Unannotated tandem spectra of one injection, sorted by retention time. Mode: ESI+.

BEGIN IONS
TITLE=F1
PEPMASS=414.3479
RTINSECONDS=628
150.068 181
151.035 48
151.076 999
152.080 159
153.057 64
177.092 70
191.108 218
411.474 156
414.348 248
END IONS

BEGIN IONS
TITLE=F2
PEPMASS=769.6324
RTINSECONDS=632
184.075 999
467.407 51
603.537 49
605.575 47
631.568 52
769.632 942
END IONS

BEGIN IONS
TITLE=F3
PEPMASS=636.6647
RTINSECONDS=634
123.118 47
268.300 999
269.303 260
286.310 130
337.277 97
368.389 390
369.407 82
618.657 370
619.654 169
636.667 163
END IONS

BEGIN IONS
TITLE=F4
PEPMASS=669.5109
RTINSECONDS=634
295.208 79
311.207 126
313.221 999
314.222 227
315.216 76
331.230 135
339.289 153
387.257 165
622.027 57
651.508 155
END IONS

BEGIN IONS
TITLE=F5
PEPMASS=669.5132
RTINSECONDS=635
137.133 52
295.207 124
313.221 999
314.225 150
339.288 210
340.294 78
387.259 205
388.259 84
651.498 69
END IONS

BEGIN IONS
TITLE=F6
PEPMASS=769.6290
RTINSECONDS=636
184.074 999
467.407 77
487.380 68
603.531 68
605.545 44
631.562 46
769.633 858
END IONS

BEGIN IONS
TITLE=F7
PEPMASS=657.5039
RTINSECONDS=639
115.112 38
313.271 51
321.240 74
337.273 56
339.292 36
655.318 34
655.382 46
655.492 999
657.506 920
END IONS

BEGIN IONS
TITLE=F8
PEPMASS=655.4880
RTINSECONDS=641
123.117 53
319.227 125
320.228 75
337.272 187
339.291 157
599.504 65
655.489 999
END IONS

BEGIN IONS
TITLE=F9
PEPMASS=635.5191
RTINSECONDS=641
268.300 999
269.306 212
286.312 97
337.274 542
338.279 122
368.391 298
599.511 184
600.510 105
618.657 383
619.656 159
END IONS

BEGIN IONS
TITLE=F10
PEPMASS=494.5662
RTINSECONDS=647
187.037 180
318.795 39
336.805 39
381.805 52
453.339 64
454.348 46
478.502 158
479.503 40
494.565 999
END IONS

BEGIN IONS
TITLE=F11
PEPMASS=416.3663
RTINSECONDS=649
123.081 28
150.068 181
151.076 999
152.081 146
164.084 26
177.091 56
191.107 163
192.110 38
205.123 26
416.366 276
END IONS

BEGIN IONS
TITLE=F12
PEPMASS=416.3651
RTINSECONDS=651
123.081 33
150.068 161
151.076 999
152.081 147
164.083 30
177.091 56
191.107 160
192.110 22
205.124 25
416.366 202
END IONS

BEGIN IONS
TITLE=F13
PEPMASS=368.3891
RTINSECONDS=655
324.336 47
368.390 999
END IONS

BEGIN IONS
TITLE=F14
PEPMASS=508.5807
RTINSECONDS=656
282.281 46
492.540 46
508.583 999
END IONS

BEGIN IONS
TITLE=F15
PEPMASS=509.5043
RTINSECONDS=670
226.214 83
253.265 142
254.248 999
255.251 180
271.273 208
281.295 107
282.280 959
283.284 139
296.296 96
299.306 163
END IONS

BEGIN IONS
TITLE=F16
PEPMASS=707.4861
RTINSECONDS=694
325.211 47
639.496 999
640.503 478
641.499 115
END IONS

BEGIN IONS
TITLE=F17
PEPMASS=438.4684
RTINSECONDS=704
115.965 32
117.960 24
214.216 36
438.466 999
END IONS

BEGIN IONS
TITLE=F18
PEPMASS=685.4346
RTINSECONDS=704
130.161 18
685.435 999
END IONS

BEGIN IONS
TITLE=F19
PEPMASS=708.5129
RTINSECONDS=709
439.204 132
495.266 686
496.270 207
551.329 857
552.331 315
607.391 999
608.396 360
663.455 845
664.459 434
665.461 95
END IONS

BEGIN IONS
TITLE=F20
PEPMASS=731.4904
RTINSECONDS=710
69.048 34
551.332 27
607.393 27
663.459 40
686.438 352
687.443 999
688.446 202
689.446 32
691.416 24
705.460 21
END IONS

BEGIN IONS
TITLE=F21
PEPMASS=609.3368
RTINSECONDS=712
607.324 64
609.340 999
END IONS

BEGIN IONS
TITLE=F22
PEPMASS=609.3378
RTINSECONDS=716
607.318 92
609.341 999
END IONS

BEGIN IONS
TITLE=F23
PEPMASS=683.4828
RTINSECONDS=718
551.321 24
607.396 22
615.497 999
616.499 343
617.502 73
END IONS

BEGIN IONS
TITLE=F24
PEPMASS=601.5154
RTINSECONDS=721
97.103 81
109.101 98
121.102 111
123.117 99
135.118 101
149.132 67
161.137 69
263.238 105
265.254 74
601.519 999
END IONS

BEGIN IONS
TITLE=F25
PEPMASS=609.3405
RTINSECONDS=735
607.326 112
609.342 999
END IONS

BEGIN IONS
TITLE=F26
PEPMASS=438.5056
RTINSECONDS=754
115.965 49
438.504 999
END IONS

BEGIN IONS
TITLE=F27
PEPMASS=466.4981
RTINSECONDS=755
116.051 35
172.116 155
214.221 35
242.248 72
405.221 33
466.498 999
END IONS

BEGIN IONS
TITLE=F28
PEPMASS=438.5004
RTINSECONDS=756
115.966 79
117.960 57
133.975 86
438.501 999
END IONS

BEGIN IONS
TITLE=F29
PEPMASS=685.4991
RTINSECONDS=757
617.513 999
618.514 493
619.519 105
END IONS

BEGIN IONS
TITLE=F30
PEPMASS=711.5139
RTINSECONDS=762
90.974 39
643.408 41
643.453 45
643.527 999
644.532 420
645.529 102
END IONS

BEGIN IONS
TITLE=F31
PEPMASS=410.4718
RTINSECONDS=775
115.963 63
410.473 999
END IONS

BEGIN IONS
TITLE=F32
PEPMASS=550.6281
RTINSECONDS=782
298.347 38
550.629 999
END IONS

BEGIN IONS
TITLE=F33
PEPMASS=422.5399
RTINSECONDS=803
98.978 196
131.003 891
149.014 999
167.023 934
297.986 162
331.219 143
357.200 134
375.211 183
END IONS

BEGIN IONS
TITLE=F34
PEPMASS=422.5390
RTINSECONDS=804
112.996 159
131.001 744
149.014 999
164.983 112
167.024 429
291.943 94
331.952 108
357.208 99
393.970 154
413.979 102
END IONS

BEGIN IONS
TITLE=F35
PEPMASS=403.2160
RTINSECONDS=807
115.961 77
116.965 170
133.971 131
134.975 106
146.975 97
162.989 91
164.985 999
188.000 101
331.951 111
393.973 182
END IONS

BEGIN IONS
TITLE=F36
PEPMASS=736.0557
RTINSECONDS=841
115.038 64
131.001 84
167.022 69
376.465 45
377.014 95
602.024 70
622.029 333
640.993 39
644.011 999
645.010 81
END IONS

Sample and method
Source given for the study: food metagenome
Mass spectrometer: maXis
Extract: ethanol-water
Material: food
Method: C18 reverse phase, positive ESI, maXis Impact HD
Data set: GFOP - Food - Plate1-26;28
Keywords: Food, Global FoodOmics, GFOP, Beverage
Repository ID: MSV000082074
